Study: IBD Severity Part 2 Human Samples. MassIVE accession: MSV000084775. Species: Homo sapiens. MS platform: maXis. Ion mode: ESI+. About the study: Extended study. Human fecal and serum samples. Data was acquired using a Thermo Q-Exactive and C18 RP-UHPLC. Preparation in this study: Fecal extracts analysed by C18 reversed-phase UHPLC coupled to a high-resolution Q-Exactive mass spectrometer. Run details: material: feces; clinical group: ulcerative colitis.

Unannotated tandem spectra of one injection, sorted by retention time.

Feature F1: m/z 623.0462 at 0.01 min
289.946/5|331.953/8|351.959/6|353.956/5|393.970/27|413.979/10|415.973/11|455.987/19|457.983/5|475.993/15|477.990/38|478.986/6|540.006/100|541.009/12|558.016/32

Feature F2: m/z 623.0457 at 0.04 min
289.943/5|331.955/8|351.958/5|353.955/5|393.973/17|413.977/11|415.974/11|455.987/18|457.984/6|475.993/20|477.990/36|478.988/5|540.006/100|541.008/12|558.017/33|559.017/4

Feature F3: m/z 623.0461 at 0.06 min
289.946/5|331.954/9|351.960/7|353.954/5|393.971/18|413.977/11|415.973/12|455.988/19|457.981/5|475.993/20|477.990/38|478.988/6|540.006/100|541.009/10|558.017/32|559.022/5

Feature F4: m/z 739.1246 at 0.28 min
100.076/7|101.060/23|118.087/100|119.091/5|622.027/22|623.038/7

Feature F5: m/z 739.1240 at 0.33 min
100.076/10|101.060/14|118.087/100|119.088/6|622.029/33|623.032/4

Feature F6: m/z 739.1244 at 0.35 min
100.076/10|101.060/15|118.087/100|119.091/9|622.030/25|623.032/5

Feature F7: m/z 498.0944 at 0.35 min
110.061/8|136.040/27|154.052/31|179.998/13|191.998/50|198.009/20|210.008/100|223.987/10|228.019/76|246.030/39|319.057/9|327.033/11|338.997/9|345.038/21|357.005/11|363.051/46|375.017/8|393.026/17

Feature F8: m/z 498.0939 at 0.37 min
110.061/8|136.040/24|154.051/30|179.999/19|184.029/9|191.997/43|198.007/18|210.008/91|223.986/10|228.019/100|246.030/41|327.029/14|337.069/9|338.996/8|345.043/24|363.051/44|364.051/8|393.029/23

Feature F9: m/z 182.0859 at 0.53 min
55.935/4|65.040/4|77.040/17|91.055/100|92.058/6|95.050/28|103.052/4|107.050/15|118.067/5|119.049/18|123.044/10|124.051/4|136.077/13

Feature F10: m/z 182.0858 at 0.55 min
56.943/5|65.039/8|77.039/19|91.055/100|92.057/9|95.049/30|105.047/4|107.049/24|119.050/18|123.044/9|136.079/6

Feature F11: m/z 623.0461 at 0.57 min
331.955/10|351.960/7|393.971/18|413.978/10|415.972/15|455.988/19|457.983/7|475.994/20|477.989/39|478.987/5|540.006/100|541.009/12|558.017/33

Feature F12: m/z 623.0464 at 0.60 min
331.954/12|351.960/7|353.954/5|393.971/17|413.977/10|415.973/14|455.989/16|457.983/5|475.996/18|477.989/37|540.006/100|541.009/11|558.018/26

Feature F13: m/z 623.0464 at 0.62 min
331.954/10|351.962/6|393.971/18|413.978/13|415.972/13|455.988/15|457.983/6|475.995/16|477.991/34|478.988/4|540.006/100|541.007/12|558.016/28

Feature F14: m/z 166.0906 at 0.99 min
77.039/27|78.042/4|79.056/7|84.960/15|91.054/24|93.070/8|95.050/14|102.047/9|103.055/100|104.058/9|105.045/8|118.066/7|120.081/29|121.085/4

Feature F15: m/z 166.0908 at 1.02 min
77.039/26|79.055/7|84.960/11|91.055/27|93.069/3|95.050/8|102.047/4|103.055/100|104.058/14|105.045/5|119.075/3|120.081/39|121.085/3

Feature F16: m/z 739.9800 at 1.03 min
122.059/12|597.904/4|622.040/8|644.011/100|645.019/17|695.964/5

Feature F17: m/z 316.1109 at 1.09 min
69.035/3|81.035/4|85.028/9|97.030/5|99.043/3|108.046/16|109.048/3|110.059/4|121.027/3|127.040/5|132.046/6|136.040/100|137.044/8|146.061/5|154.052/17|155.052/3|160.040/5|178.050/5

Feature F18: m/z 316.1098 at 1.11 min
80.051/5|85.029/21|92.048/8|97.027/14|105.034/5|108.045/21|110.061/8|121.031/17|132.045/5|136.039/100|137.042/16|146.023/4|148.036/6|154.050/36|160.040/5|178.048/4|196.051/4|257.912/5

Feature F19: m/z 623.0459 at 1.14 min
331.954/8|351.962/7|353.955/4|393.971/17|413.977/10|415.972/12|455.988/13|457.986/4|475.994/18|477.990/30|478.991/5|540.007/100|541.010/11|558.016/27|559.018/6

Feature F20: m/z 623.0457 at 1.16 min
331.954/12|351.960/7|353.956/6|393.971/19|413.976/11|415.973/18|455.988/16|457.981/6|475.992/19|477.990/36|540.006/100|541.009/11|558.016/35|559.023/5

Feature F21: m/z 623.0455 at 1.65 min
289.946/4|331.954/7|351.960/6|353.958/4|393.972/16|413.978/9|415.971/14|455.987/14|457.980/5|475.995/20|477.989/32|478.993/5|540.007/100|541.010/13|558.016/25

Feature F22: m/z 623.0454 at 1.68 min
331.954/8|351.964/6|353.955/5|393.972/15|413.977/12|415.970/12|455.987/15|457.984/6|475.996/15|477.988/36|540.006/100|541.010/13|558.018/31

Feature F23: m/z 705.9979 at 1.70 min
581.988/5|602.019/24|644.011/100|645.019/14|685.982/12

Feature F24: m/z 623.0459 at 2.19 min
331.955/9|351.961/6|353.956/5|393.972/18|413.977/8|415.974/11|455.989/18|457.982/5|475.995/21|477.990/39|478.988/5|540.007/100|541.007/14|558.018/32|559.020/6

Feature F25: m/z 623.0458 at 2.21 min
289.945/6|331.951/5|351.959/8|353.953/5|393.972/19|413.979/13|415.973/12|455.987/16|475.995/19|477.989/32|478.989/4|540.006/100|541.006/10|558.017/27

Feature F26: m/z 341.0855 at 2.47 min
84.962/8|115.088/8|183.113/7|193.077/5|205.077/6|221.070/34|222.071/7|232.067/8|233.072/9|249.067/18|250.881/6|253.066/8|261.074/6|277.060/38|278.063/6|305.056/100|306.058/16|323.064/32

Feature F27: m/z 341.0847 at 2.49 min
138.090/8|193.073/8|196.060/6|217.066/5|221.072/26|246.989/5|249.070/12|275.870/5|277.064/19|305.058/100|306.062/11|307.063/6|319.175/6|323.061/7|324.069/17|331.218/6

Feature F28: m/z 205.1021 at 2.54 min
84.960/6|91.055/26|103.055/8|115.054/44|116.060/18|117.058/37|118.066/100|119.062/12|120.080/7|130.066/21|131.073/6|132.047/7|132.083/12|142.066/22|143.073/67|144.080/29|146.060/36|159.094/7

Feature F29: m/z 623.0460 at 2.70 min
125.991/6|287.950/5|289.942/6|331.953/8|353.953/5|373.967/5|393.969/18|395.969/5|413.978/13|415.971/10|455.990/20|457.981/5|475.994/19|477.989/38|540.005/100|541.009/14|558.018/35

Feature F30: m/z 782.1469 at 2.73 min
144.082/100|145.085/3|157.085/4|161.110/15|172.097/3|298.141/3|622.028/11|623.000/4

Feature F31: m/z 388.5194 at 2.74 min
84.045/4|86.097/5|207.054/3|263.045/12|264.044/3|277.059/3|289.064/6|291.041/23|292.042/4|305.053/5|307.067/6|333.050/61|334.052/7|351.062/100|352.065/17|353.068/6|369.072/34|370.074/6

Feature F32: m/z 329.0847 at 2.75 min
192.068/4|193.076/4|196.040/7|209.070/7|221.072/4|224.036/6|237.067/5|249.066/34|250.070/5|265.062/41|266.064/7|267.076/3|283.071/3|293.056/100|294.059/19|295.062/2|311.067/25|312.070/6

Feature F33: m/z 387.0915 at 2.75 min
235.050/2|263.047/13|264.050/3|277.062/5|278.068/3|289.062/10|291.042/20|292.047/4|305.058/3|307.070/5|309.053/4|333.051/47|334.053/11|351.062/100|352.065/20|369.072/40|370.074/6

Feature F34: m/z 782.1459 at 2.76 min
134.065/4|144.081/100|145.085/7|157.086/17|161.109/17|162.112/7|362.221/5|622.024/26

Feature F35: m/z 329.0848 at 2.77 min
181.075/3|192.070/3|193.074/4|196.040/7|209.071/7|221.073/4|224.035/6|237.067/6|249.066/34|250.069/7|265.062/41|266.064/9|267.074/3|283.071/4|293.056/100|294.060/20|311.066/28|312.068/4

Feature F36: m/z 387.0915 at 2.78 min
235.054/3|263.046/16|264.047/3|277.060/4|289.062/11|290.062/2|291.041/22|292.044/6|307.070/5|309.051/3|333.051/46|334.053/11|351.061/100|352.065/22|353.067/3|369.072/48|370.074/8|371.078/3

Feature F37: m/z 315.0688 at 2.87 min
168.065/3|179.061/9|191.058/3|195.057/8|207.056/6|208.061/3|223.051/15|224.035/6|235.051/41|236.052/7|251.046/32|252.047/8|253.057/3|269.050/5|279.040/100|280.043/18|297.052/17|298.055/6

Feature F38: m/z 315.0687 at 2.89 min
167.063/4|179.061/7|195.056/17|196.041/4|196.057/5|207.057/8|223.050/18|224.040/5|235.051/45|236.054/11|251.046/36|252.048/7|253.063/7|269.055/3|279.040/100|280.044/14|297.051/26|298.053/4

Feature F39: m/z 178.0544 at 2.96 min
56.964/4|77.037/5|77.058/5|80.050/100|80.975/4|81.032/4|81.051/5|93.058/6|106.029/5|108.044/63|109.028/4|109.046/9|122.059/8|136.041/13|137.021/4|150.055/6|162.018/6

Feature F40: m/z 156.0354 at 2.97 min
56.966/45|80.050/84|81.035/21|84.961/8|108.045/100|109.049/8|122.059/9|132.046/10|134.060/9|136.041/12|137.023/8|146.062/20|150.057/33

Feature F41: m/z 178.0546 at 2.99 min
80.050/100|81.033/7|81.054/3|94.066/3|108.045/32|122.061/4|150.055/8|178.051/16

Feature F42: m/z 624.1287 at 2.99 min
196.061/3|252.018/2|270.029/3|385.071/8|403.083/4|429.062/4|447.072/5|477.988/4|540.007/11|558.016/3|622.029/100

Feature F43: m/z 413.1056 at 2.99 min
136.039/10|178.051/18|179.053/4|190.018/7|196.059/9|197.064/3|208.029/9|218.043/100|219.046/12|226.039/6|367.059/2|385.074/4

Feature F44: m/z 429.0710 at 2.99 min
178.050/32|190.016/21|196.062/41|208.029/43|226.040/43|234.009/40|239.031/13|252.019/62|261.023/20|270.030/56|288.040/16|341.082/26|343.060/17|359.093/29|367.062/30|385.072/100|386.076/22|403.081/48

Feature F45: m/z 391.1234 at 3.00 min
108.045/6|110.060/2|136.040/50|137.043/4|152.071/5|178.051/100|179.054/11|196.061/73|197.064/8

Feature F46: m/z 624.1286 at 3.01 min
270.031/2|385.071/7|403.081/3|429.061/3|447.072/4|455.986/2|475.992/2|477.989/4|540.006/12|558.017/4|622.029/100

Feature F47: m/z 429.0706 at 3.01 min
178.051/34|190.017/21|196.063/32|208.029/53|226.039/68|234.008/34|239.030/16|252.017/82|261.023/12|270.030/56|288.041/13|341.080/14|359.089/14|367.062/24|385.071/100|386.074/17|397.037/14|403.082/41

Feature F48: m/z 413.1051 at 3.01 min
136.040/8|137.042/2|178.050/18|179.053/2|190.018/5|196.062/11|197.064/3|208.028/7|218.043/100|219.045/6|226.039/6|227.041/2|244.050/3|252.019/2|385.074/2

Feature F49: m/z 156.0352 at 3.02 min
56.965/26|72.935/16|80.050/100|81.034/26|94.068/15|106.033/9|108.045/99|109.050/16|118.986/8|122.059/18|136.038/32|137.022/10|150.055/23

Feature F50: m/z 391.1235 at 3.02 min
108.044/6|110.060/2|136.040/48|137.043/4|152.071/6|178.051/100|179.053/10|195.088/7|196.061/71|197.063/5

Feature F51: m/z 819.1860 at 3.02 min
196.060/4|218.042/3|240.023/3|359.094/2|385.072/16|386.084/3|387.072/2|403.082/7|404.080/2|429.061/44|430.065/10|435.062/2|447.071/100|448.075/23|449.072/6|451.059/3|624.118/3

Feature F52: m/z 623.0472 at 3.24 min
331.954/8|351.960/8|353.957/7|393.971/18|413.977/14|415.974/18|455.989/18|457.982/8|475.994/26|477.990/44|478.994/7|540.008/100|541.009/13|558.019/37|559.022/5

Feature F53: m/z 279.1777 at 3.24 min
84.960/9|86.097/2|91.057/3|93.071/4|102.048/3|103.055/28|108.041/3|118.066/2|120.081/100|121.084/12|124.088/7|125.093/3

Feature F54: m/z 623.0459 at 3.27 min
331.955/8|351.961/8|353.957/5|373.962/5|393.972/21|395.966/6|413.979/11|415.970/12|455.989/17|475.996/20|477.990/36|540.007/100|541.010/11|558.016/34|559.016/6

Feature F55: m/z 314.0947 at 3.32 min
84.082/4|84.961/11|120.045/55|148.039/100|149.044/13|153.046/5|163.130/5|166.051/39|180.064/5|253.098/4|260.930/4|268.091/4|279.045/4

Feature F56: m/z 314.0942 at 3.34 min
91.060/4|120.044/24|121.050/11|121.075/6|135.030/6|148.039/100|149.044/9|166.050/14|166.964/6|167.051/11|178.988/7|189.108/5|238.041/12

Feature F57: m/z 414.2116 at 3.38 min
86.098/4|108.044/6|124.075/14|138.092/52|168.065/13|200.072/26|201.074/4|214.086/6|227.119/7|232.096/4|255.114/47|256.106/8|260.092/36|261.097/6|273.123/100|274.127/33|277.121/12|278.119/4

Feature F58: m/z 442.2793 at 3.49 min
72.081/5|100.074/5|107.050/16|167.162/4|180.099/6|205.137/21|206.118/100|207.120/31|220.136/7|276.212/11|278.195/5|284.079/6|295.214/6|361.110/6|368.043/5|368.666/6

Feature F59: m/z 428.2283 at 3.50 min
124.077/4|136.075/2|138.091/6|182.081/3|255.114/33|256.119/3|259.108/2|273.124/100|274.127/13|291.135/4

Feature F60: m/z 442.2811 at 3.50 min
72.081/6|86.098/9|107.049/16|112.113/7|133.903/5|149.057/5|205.133/24|206.118/100|207.121/16|220.134/5|222.014/6|276.203/9|277.188/10|294.224/5|305.168/6|308.107/5|361.117/6|425.249/9

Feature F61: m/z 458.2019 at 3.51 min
86.099/6|124.077/14|138.091/58|139.096/10|168.065/9|281.099/9|283.077/5|286.071/26|299.102/69|300.107/29|301.094/6|303.097/17|304.085/31|305.085/7|317.112/100|318.117/14|319.100/6|321.108/16

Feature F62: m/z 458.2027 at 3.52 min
124.075/15|138.092/63|139.091/4|168.066/8|226.047/3|244.059/3|281.093/6|286.073/31|299.103/100|300.106/19|303.101/10|304.082/27|305.089/7|317.114/93|318.117/20|319.122/4|321.109/16|322.108/8

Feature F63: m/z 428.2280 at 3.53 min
124.076/3|138.092/11|182.081/9|227.120/3|255.115/25|256.117/9|273.123/100|274.127/22|291.134/7

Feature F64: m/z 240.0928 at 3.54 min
56.966/5|78.035/5|79.043/32|80.046/4|84.961/10|91.054/8|106.066/83|107.037/31|108.045/5|118.065/12|134.061/61|135.032/97|135.067/4|136.036/7|153.043/32|162.056/100|163.057/6|180.067/20

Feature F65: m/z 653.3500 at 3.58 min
328.067/62|398.697/61|404.076/100

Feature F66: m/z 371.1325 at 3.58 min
58.961/9|100.969/6|120.082/5|205.017/6|233.077/6|265.062/11|266.067/5|277.092/5|281.142/5|287.940/5|291.109/7|297.990/6|307.106/6|335.104/100|336.107/13|337.109/8|353.113/39|354.115/6

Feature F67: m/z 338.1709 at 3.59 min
86.096/88|175.121/86|240.008/74|247.078/73|249.120/100

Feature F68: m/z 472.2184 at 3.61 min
124.076/6|136.076/2|138.091/6|182.081/6|281.092/3|299.105/72|300.107/15|317.064/2|317.114/100|318.116/18|319.119/5|335.123/5

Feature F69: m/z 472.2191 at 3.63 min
124.077/8|138.092/9|182.083/5|281.093/8|285.086/3|299.103/100|300.107/21|301.108/3|317.114/98|318.117/18|319.120/4|335.126/5

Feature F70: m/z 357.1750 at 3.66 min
86.097/100|137.026/92|329.161/58|336.144/62

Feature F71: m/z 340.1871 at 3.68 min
130.068/16|132.085/20|144.083/24|159.091/100|160.096/23|208.052/19|266.119/16

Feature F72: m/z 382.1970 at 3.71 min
86.096/80|207.110/41|322.063/39|379.685/100

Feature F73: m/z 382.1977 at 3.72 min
207.116/63|218.041/63|277.088/56|279.122/56|291.146/51|308.150/100|334.094/57|342.874/54|347.249/53|379.179/81|379.679/93

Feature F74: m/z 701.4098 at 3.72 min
428.273/27|602.032/33|644.018/95|697.363/49|698.373/100|699.377/46
